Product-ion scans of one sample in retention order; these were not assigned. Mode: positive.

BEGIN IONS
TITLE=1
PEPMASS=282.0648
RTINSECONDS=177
99.0764 39
137.9455 138
145.0192 67
202.1432 54
205.1376 60
206.0697 255
207.0668 103
221.1517 181
222.2075 174
224.0116 999
236.2615 39
247.2363 42
248.1242 52
249.1067 787
250.1233 868
263.2028 89
264.0991 271
265.2862 65
END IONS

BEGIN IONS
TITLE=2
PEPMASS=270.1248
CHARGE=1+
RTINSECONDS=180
137.1663 6
181.1678 6
200.1121 8
210.2203 21
223.2321 6
226.1680 6
227.1949 127
228.1247 7
233.2417 7
234.1916 9
238.2098 33
242.2249 6
251.1619 21
252.1817 58
253.0936 270
270.1222 999
END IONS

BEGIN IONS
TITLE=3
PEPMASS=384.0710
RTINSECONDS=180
123.9443 61
283.1163 56
305.0981 728
384.0714 999
END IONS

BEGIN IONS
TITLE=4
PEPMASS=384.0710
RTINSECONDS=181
124.0448 111
283.1833 329
295.2245 62
296.1445 83
299.0604 88
305.1337 999
306.2602 81
308.3311 67
324.1965 138
325.1068 84
326.1480 97
340.2052 64
348.1867 65
349.2388 134
352.2871 169
365.2568 154
366.2309 440
367.2796 409
END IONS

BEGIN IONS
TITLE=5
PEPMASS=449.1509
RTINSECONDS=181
260.9934 60
337.0251 367
393.0877 999
449.1499 167
END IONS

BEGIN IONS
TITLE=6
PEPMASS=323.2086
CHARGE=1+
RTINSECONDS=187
123.1086 66
165.0557 60
179.1274 66
209.1028 104
223.1636 59
235.1451 106
245.2926 55
247.1794 51
259.1812 65
261.2756 72
263.1944 235
265.1452 138
277.1489 125
281.1247 117
287.2325 117
291.2037 332
305.1779 999
323.2087 667
END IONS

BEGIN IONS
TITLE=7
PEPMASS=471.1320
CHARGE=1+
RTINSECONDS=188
267.1250 85
281.2027 100
283.1635 92
297.0113 129
311.1675 104
325.2456 84
339.1629 124
341.2517 192
367.2947 87
381.2651 86
383.2997 137
397.2428 124
411.1696 206
413.2771 201
439.2224 194
452.2633 107
453.2657 999
454.2700 330
END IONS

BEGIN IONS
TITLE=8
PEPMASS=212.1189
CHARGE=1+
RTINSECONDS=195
100.1146 164
109.1311 119
119.0872 141
139.0520 203
148.1561 84
153.1745 252
154.1802 204
156.1923 48
170.0809 130
175.9942 89
179.9581 94
183.2029 103
184.1626 64
186.0870 69
186.8804 90
193.1300 419
194.1622 999
195.1866 516
END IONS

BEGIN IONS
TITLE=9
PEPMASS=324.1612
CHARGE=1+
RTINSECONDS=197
99.0759 547
252.2535 62
253.2161 68
256.1424 60
263.3008 159
265.2049 727
266.1544 100
278.2130 141
279.3085 109
281.2466 80
282.2043 78
289.1193 92
291.1690 591
292.1798 368
294.0828 110
296.2769 58
306.1086 999
307.0858 390
END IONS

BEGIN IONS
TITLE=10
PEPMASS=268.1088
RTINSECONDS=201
123.0564 99
124.1451 117
169.1977 173
170.0790 252
171.9830 103
198.1460 92
204.0565 107
208.2184 304
210.2063 90
225.1616 164
232.2189 236
233.1092 88
236.1769 509
239.2335 138
240.2299 96
249.2442 237
250.1636 999
251.1451 134
END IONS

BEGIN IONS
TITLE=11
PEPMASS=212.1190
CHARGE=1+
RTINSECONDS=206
58.0401 45
100.1346 130
122.1538 53
123.1076 87
127.1292 102
128.0634 79
148.1629 81
152.1902 207
154.1495 212
165.2116 64
166.0923 90
169.2193 44
171.0945 69
177.1651 52
180.2345 82
183.1368 51
193.1077 256
194.1084 999
END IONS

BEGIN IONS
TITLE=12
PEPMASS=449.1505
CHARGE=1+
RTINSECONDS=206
147.1172 25
260.9935 194
269.1313 42
337.0249 558
393.0876 999
END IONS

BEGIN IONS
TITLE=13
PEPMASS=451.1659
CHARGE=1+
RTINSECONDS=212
331.1815 45
377.1676 25
387.1793 474
391.0389 22
395.0823 999
433.1181 508
451.1648 92
END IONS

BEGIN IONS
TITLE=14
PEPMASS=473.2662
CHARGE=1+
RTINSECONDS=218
357.2879 53
385.2142 58
399.2147 46
409.2233 148
410.3426 50
413.0746 237
414.1149 65
415.3681 96
425.3849 319
427.4899 64
429.2489 51
438.2198 74
441.3397 60
454.4355 83
455.2737 267
456.3063 96
464.6691 58
467.3881 999
END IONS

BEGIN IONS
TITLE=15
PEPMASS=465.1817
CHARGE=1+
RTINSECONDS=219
331.0752 42
377.0927 37
387.1516 635
409.0906 537
433.1270 999
447.2487 28
465.1858 62
END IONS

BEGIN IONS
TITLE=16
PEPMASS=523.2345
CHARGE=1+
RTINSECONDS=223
292.9723 61
367.1171 57
393.1884 64
435.2495 111
463.0741 320
464.1407 61
465.1469 999
467.2121 64
479.2523 106
486.8276 49
491.2563 89
495.1982 47
502.8934 78
504.4124 170
505.2555 340
506.1790 178
514.7413 71
517.0483 48
END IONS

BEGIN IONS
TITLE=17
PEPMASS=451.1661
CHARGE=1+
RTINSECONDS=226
331.1275 42
377.1037 25
387.1963 526
391.2023 25
395.1081 999
433.1953 510
434.1537 24
END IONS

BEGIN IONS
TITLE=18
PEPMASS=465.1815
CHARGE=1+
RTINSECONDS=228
331.1037 40
377.0589 29
387.1556 615
408.3505 26
409.0980 340
433.1184 999
433.9073 26
465.1776 23
END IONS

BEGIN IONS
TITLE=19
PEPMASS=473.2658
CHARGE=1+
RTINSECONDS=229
267.1899 27
335.3577 26
341.2374 29
343.2608 27
385.2663 32
409.2688 66
413.1222 259
414.1975 41
415.1702 52
419.7865 43
425.4361 317
427.4831 29
438.2605 28
454.5576 27
455.3941 154
456.3701 51
461.7741 53
467.4252 999
END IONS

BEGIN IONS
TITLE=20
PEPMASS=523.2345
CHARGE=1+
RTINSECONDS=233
123.1024 40
295.3542 34
393.3663 29
400.3659 24
406.1708 28
419.2664 25
435.2920 39
438.3799 30
445.3372 33
449.5422 51
463.2859 165
465.1895 999
479.5386 47
480.2954 25
487.1405 41
491.3998 30
505.3052 209
506.1985 64
END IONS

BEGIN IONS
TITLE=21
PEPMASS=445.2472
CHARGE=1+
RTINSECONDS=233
123.0429 205
137.8428 164
167.1010 190
191.7970 230
251.1301 660
303.1067 171
306.1862 199
341.0203 197
344.0956 206
406.2817 185
445.2420 999
END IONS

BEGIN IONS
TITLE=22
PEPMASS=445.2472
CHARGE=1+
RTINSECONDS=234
255.2892 85
271.2102 124
313.1844 75
357.1836 104
385.2158 256
387.1801 118
388.8963 58
398.7562 56
399.3824 105
401.0886 63
409.3621 121
410.2113 74
413.3484 83
426.3136 56
427.2453 943
428.2966 999
429.2209 316
436.8445 84
END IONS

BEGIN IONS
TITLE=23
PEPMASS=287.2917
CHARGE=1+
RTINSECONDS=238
104.1042 119
128.0999 153
147.1172 999
177.1593 35
227.2002 37
241.1832 28
245.1884 34
259.2379 28
269.1825 172
END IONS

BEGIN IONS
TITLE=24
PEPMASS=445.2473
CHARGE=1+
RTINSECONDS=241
363.0960 27
385.1042 21
399.4819 22
401.1172 28
409.1226 22
427.2332 419
428.2598 999
429.1627 113
END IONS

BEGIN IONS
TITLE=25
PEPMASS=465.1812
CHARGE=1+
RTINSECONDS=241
331.1251 43
377.0760 31
387.1762 663
408.1828 22
409.1207 430
433.1224 999
433.7621 39
465.1798 24
END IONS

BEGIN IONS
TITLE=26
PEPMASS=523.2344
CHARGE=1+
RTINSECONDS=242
123.1219 35
321.1661 25
335.3217 33
351.1693 25
363.0164 28
421.4229 26
435.2976 31
449.3673 44
463.2975 232
464.4782 101
465.1807 999
477.2887 27
479.2925 49
487.1847 65
502.0169 75
505.3351 186
506.2703 319
514.8036 27
END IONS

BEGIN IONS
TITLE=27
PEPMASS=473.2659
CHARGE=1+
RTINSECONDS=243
169.1224 21
326.9441 21
330.8834 22
359.2140 22
361.3106 20
409.3166 51
413.0842 48
415.2795 36
425.3348 280
455.4325 95
456.4210 34
467.4334 999
END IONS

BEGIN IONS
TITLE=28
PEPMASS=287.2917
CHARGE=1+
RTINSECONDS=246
104.0135 106
128.0850 126
147.0903 999
159.2097 23
269.1731 55
END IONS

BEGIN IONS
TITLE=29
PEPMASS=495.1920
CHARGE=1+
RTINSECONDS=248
369.2110 140
439.1529 999
439.8211 36
END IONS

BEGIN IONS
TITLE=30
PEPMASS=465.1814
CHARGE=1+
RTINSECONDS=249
331.1533 43
377.1386 28
387.2083 646
408.3385 27
409.1415 420
433.1593 999
433.7955 29
END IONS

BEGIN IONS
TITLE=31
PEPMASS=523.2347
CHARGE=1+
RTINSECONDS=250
183.1731 23
253.2932 28
335.1902 30
337.1480 30
388.0794 25
411.1842 22
447.3454 22
463.2628 64
465.2199 999
477.7099 31
479.1617 39
487.1784 21
504.3959 22
505.2442 143
506.3806 68
END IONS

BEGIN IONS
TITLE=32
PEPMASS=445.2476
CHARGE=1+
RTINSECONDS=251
123.0796 66
199.2415 69
283.3204 86
287.1376 84
313.2164 82
325.1329 65
355.1147 118
369.2242 102
382.1623 107
385.1658 265
387.3385 244
389.1811 140
423.4786 75
424.4096 91
427.2350 999
428.2337 667
429.1380 484
436.3129 94
END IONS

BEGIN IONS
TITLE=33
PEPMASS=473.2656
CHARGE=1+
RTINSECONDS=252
267.1964 35
353.0204 49
373.2423 35
375.2060 33
385.0753 36
409.2660 67
413.1181 54
415.1774 37
419.7276 44
425.3809 346
429.1400 42
437.1218 36
455.2748 270
456.2709 117
461.9612 69
464.1066 35
467.4684 999
468.1488 55
END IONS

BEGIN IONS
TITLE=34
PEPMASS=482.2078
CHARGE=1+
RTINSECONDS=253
422.2625 38
423.0896 31
425.1071 55
426.0232 54
440.0425 104
463.4608 56
464.3966 170
465.1564 999
473.0994 50
474.1736 26
END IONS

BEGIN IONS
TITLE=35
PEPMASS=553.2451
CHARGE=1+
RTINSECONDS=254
423.2364 22
425.1477 20
465.2703 44
466.4276 27
479.3332 23
481.7771 22
493.3096 61
495.2088 999
509.3459 24
517.1412 37
535.1206 124
544.9694 41
END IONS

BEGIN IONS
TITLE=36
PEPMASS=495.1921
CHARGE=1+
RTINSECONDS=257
369.2223 125
385.2127 22
439.1061 999
439.8630 29
END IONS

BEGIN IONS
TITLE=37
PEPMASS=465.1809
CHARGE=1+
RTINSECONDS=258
331.1522 40
377.1323 24
387.2227 623
408.4705 30
409.1776 434
433.1938 999
END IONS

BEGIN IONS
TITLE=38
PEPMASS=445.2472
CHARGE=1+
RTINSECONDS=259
103.0387 174
204.1787 102
245.2065 90
255.1534 237
309.2720 180
322.3246 159
335.1899 128
345.3538 186
356.9601 149
381.3547 88
385.2002 302
389.1737 103
391.4647 137
409.3479 462
410.2824 92
413.2984 197
426.9968 999
436.4333 94
END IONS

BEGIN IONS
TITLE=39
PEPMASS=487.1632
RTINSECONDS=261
440.0073 999
482.0728 846
END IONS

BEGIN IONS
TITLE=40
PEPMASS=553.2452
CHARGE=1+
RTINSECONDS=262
465.1530 96
466.2790 75
493.2517 74
495.1933 999
534.2905 23
535.3360 72
544.9382 33
END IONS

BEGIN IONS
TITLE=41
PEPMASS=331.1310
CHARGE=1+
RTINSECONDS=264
83.0768 113
101.0277 44
175.0021 705
181.0099 80
227.0854 76
231.0531 431
271.2052 26
275.0851 999
301.1688 26
313.2004 88
END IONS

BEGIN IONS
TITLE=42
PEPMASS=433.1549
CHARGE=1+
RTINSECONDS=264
146.9990 24
321.0258 240
347.0743 53
377.0859 999
387.1869 29
388.1710 31
396.2694 74
397.3029 28
414.3180 64
415.2984 32
END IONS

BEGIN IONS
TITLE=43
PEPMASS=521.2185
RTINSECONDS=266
349.3310 52
409.2401 52
428.9174 35
444.2959 68
446.9222 35
459.2920 49
461.2401 229
462.2576 35
463.1841 135
464.3571 45
465.1884 131
477.2820 55
485.1445 245
491.1996 57
503.1142 393
504.2951 182
515.4832 43
521.2217 999
END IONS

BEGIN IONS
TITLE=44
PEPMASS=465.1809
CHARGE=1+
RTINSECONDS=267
331.1019 38
377.1084 25
387.1599 654
408.2160 21
409.1003 234
433.1268 999
433.8449 23
END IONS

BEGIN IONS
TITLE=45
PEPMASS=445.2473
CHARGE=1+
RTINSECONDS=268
232.2526 105
257.2036 115
277.2719 223
285.2348 108
357.4377 156
359.2295 183
371.1788 187
380.7800 147
387.2775 429
401.0748 414
402.4779 240
409.6622 188
426.5044 152
427.2956 442
428.1941 498
429.2129 999
436.8008 264
443.2001 149
END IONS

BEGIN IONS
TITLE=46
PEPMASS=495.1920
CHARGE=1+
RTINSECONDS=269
369.1908 128
439.1617 999
495.1979 235
END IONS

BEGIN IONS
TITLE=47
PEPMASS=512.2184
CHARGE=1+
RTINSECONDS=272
424.3017 21
427.2050 25
452.0146 53
453.1813 22
456.1791 71
466.2144 24
467.2086 126
468.1149 21
476.1687 34
477.3354 36
494.2856 150
495.2362 999
503.0568 28
504.1006 61
END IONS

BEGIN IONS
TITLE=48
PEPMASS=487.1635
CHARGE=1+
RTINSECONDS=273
375.1404 7
399.1775 8
402.8281 7
425.2680 25
426.1623 40
427.1462 24
429.3443 10
430.4294 8
431.2112 67
439.9477 50
443.1915 8
451.3228 7
469.3240 46
470.2720 17
478.1723 6
478.9025 25
482.0492 19
487.1575 999
END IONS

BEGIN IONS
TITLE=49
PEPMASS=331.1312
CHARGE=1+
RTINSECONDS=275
83.0344 100
101.0363 33
174.9698 717
181.0208 64
227.0338 81
231.0365 421
275.0419 999
301.1078 23
313.1873 36
END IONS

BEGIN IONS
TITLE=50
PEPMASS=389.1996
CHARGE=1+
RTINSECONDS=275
175.0164 69
176.0191 43
177.0201 42
231.0787 23
232.0824 29
233.0845 41
276.0718 28
277.0737 74
332.1351 302
333.1372 999
389.2016 133
END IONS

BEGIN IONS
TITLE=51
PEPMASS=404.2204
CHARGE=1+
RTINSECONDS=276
115.0839 60
125.1398 44
141.0971 50
169.0606 41
183.2207 44
227.0835 41
241.2172 62
243.2403 49
327.2639 73
341.2250 161
349.2625 256
368.3800 88
369.2597 164
374.7365 50
385.2380 43
386.2599 333
387.2119 999
387.8471 70
END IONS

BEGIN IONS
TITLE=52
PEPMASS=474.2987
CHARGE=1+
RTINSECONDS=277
123.0940 55
185.0787 45
255.2215 75
269.2806 45
387.2054 999
397.2938 58
414.1849 88
415.3515 45
417.2294 59
423.3860 55
425.2947 65
426.0191 53
439.3249 220
442.3396 63
455.3784 138
456.3486 258
457.2153 782
467.7726 276
END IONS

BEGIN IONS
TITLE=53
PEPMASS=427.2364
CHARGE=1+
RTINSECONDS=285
123.1040 107
185.1865 297
203.1472 114
239.1824 99
253.2095 117
255.1988 115
267.1867 121
269.2963 415
295.2052 208
297.1535 273
315.2992 771
339.2900 146
367.1358 490
369.2321 245
391.2739 171
395.2423 156
409.2140 999
410.3557 524
END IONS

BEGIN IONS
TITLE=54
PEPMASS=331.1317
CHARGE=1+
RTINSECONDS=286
101.0527 64
169.0951 61
174.9985 686
180.9756 95
227.1063 164
231.1178 342
253.1180 111
271.1801 188
273.1754 89
275.0233 999
285.2351 137
289.1388 90
295.1845 134
299.1140 404
301.1673 57
303.1698 106
313.1453 887
314.1413 139
END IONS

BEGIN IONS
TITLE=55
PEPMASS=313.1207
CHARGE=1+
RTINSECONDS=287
83.0435 557
174.9720 222
225.0938 22
227.0399 70
231.0404 38
239.1796 23
253.1837 47
254.9648 23
257.0394 999
267.1749 62
271.1439 36
277.1720 30
281.2175 25
283.1834 32
285.1840 22
294.2913 21
295.1126 186
END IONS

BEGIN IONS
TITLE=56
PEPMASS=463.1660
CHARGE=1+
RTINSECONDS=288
179.0967 30
274.9411 80
291.2451 37
343.3364 31
351.0707 28
401.0570 38
403.2726 82
405.1808 59
407.0860 999
408.1103 32
417.3755 46
419.1868 41
427.2536 58
431.1059 32
445.2393 362
446.2810 100
454.7262 108
457.2886 121
END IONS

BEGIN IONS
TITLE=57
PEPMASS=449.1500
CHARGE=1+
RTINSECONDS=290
147.1174 48
260.9933 323
337.0250 535
354.1926 46
393.0878 999
449.1505 442
END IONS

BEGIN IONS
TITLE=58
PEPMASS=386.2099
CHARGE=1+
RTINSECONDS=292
225.1222 24
256.3202 62
269.2754 33
271.1725 43
305.0404 32
312.2612 41
323.1291 59
326.2195 69
327.1063 59
340.2891 45
341.3462 69
345.2298 25
350.4057 96
351.3470 76
354.3416 129
367.7361 39
369.2789 999
378.0471 36
END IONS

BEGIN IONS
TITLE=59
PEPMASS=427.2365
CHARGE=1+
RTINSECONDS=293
159.0978 109
185.0919 307
203.1308 131
239.0983 132
267.0452 110
269.2487 430
281.2092 119
295.1769 161
297.1490 261
315.2917 860
339.2924 300
367.1773 310
369.1804 314
381.3279 257
383.2788 118
391.2996 195
409.2566 999
410.3349 640
END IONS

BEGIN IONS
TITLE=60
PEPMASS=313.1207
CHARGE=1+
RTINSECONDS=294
83.0431 601
137.0968 23
169.0829 33
175.0106 294
207.1736 32
227.0995 66
230.9854 33
239.1982 55
253.2498 104
255.2309 36
257.0269 999
267.2732 93
271.1389 56
277.1316 36
281.2444 46
283.1971 27
285.2229 28
295.2274 353
END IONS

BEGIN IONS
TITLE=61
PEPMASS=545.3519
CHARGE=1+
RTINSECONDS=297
341.2328 109
345.2684 90
399.1916 103
415.1864 103
427.2687 105
450.4184 91
457.2188 156
469.4564 101
485.2451 637
487.2277 365
489.2157 596
501.3364 235
503.3459 112
509.2238 201
510.3569 91
513.3508 133
527.3012 999
528.4234 368
END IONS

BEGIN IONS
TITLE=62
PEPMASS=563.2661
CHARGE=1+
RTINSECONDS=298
449.1928 52
450.1842 57
451.3300 64
459.3860 55
465.1157 77
475.3412 87
487.3929 49
503.0623 243
505.2263 171
507.1428 999
516.8620 51
519.1585 99
521.0172 87
527.4142 70
531.1591 130
545.1442 827
546.3069 53
555.0822 56
END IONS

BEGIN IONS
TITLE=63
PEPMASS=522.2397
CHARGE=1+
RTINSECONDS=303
449.1175 999
462.2743 22
466.2086 119
504.0877 101
505.1429 502
522.2426 99
END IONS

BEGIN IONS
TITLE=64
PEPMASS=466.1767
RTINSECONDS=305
104.1304 139
184.0889 273
448.3458 999
449.1736 408
END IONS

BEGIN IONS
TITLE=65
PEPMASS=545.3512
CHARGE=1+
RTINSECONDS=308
136.9001 70
173.0173 72
278.0794 67
339.2641 93
343.4093 92
415.2159 156
457.2595 131
483.6691 68
485.2261 182
487.4164 188
489.1471 229
501.0567 136
509.1037 93
513.3818 90
527.3486 456
528.1163 111
529.2781 73
536.3621 999
END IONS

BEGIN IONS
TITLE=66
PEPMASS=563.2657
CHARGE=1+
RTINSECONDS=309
357.2363 157
387.3600 171
449.3932 98
465.3252 93
475.3427 118
489.4032 114
503.2287 557
504.2945 210
505.3182 292
507.0481 781
514.8334 111
519.2645 103
527.1938 214
530.5932 146
531.3145 428
545.2111 999
546.2821 402
556.8575 168
END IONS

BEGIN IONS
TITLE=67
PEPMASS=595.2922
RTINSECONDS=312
425.1137 143
481.1769 999
539.2296 295
595.2926 116
END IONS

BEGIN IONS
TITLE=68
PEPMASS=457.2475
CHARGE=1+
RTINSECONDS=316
297.1183 74
309.2032 81
311.1567 77
325.1830 119
327.2033 166
334.9879 75
369.2650 109
372.2286 72
397.1124 410
399.1514 216
401.1799 114
411.2734 120
413.3569 172
421.3905 135
438.5161 129
439.2866 621
440.2669 259
457.2442 999
END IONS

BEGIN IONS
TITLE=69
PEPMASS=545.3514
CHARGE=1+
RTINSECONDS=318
213.1086 98
245.1048 194
280.9748 211
419.3940 337
443.2018 116
468.8666 121
478.8159 119
485.0609 319
487.4636 114
489.1248 308
504.2602 178
509.5710 105
513.1666 174
527.2824 391
528.4413 183
532.2862 102
536.3818 999
537.0781 559
END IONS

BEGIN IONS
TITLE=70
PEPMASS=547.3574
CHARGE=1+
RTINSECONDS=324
393.4132 50
457.3252 59
471.2618 65
475.3947 52
487.2315 524
488.3756 124
489.2577 111
491.1481 92
498.7248 54
503.2106 108
511.3272 71
512.2497 55
515.3138 68
529.2485 999
530.3246 909
538.3094 146
538.9504 48
541.0496 99
END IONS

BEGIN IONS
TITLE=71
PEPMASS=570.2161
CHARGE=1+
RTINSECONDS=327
449.1410 875
449.7636 25
514.3450 22
551.3605 28
552.3255 204
553.2175 999
END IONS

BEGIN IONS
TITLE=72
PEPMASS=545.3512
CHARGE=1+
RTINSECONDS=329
123.0068 217
197.1813 408
272.3147 693
274.3361 232
317.2644 225
326.2989 517
355.2547 522
357.3271 369
400.9482 351
402.1754 249
441.1929 300
451.2614 262
485.1292 292
486.8245 264
499.2198 219
510.3528 216
520.8600 398
527.3977 999
END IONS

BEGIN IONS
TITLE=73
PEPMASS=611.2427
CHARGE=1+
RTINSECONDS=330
337.2733 143
355.1117 359
356.1026 347
481.3304 220
513.2355 274
523.4122 186
526.2050 229
541.2981 149
551.2334 817
552.8282 227
553.4929 161
555.1877 999
567.0375 247
568.4627 143
593.2342 770
594.2593 261
602.3665 156
603.0455 208
END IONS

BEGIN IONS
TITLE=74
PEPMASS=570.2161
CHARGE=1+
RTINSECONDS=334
133.0865 82
135.0996 46
142.1180 49
145.0377 48
180.0264 55
227.2034 70
337.0259 107
393.0875 999
442.1577 50
442.1930 45
449.1500 845
457.1248 52
466.9879 47
475.9142 55
557.2405 50
END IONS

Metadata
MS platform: LTQ Velos ETD
Method: lipidomics LC-MS/MS positive mode
Run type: pooled QC
Dataset: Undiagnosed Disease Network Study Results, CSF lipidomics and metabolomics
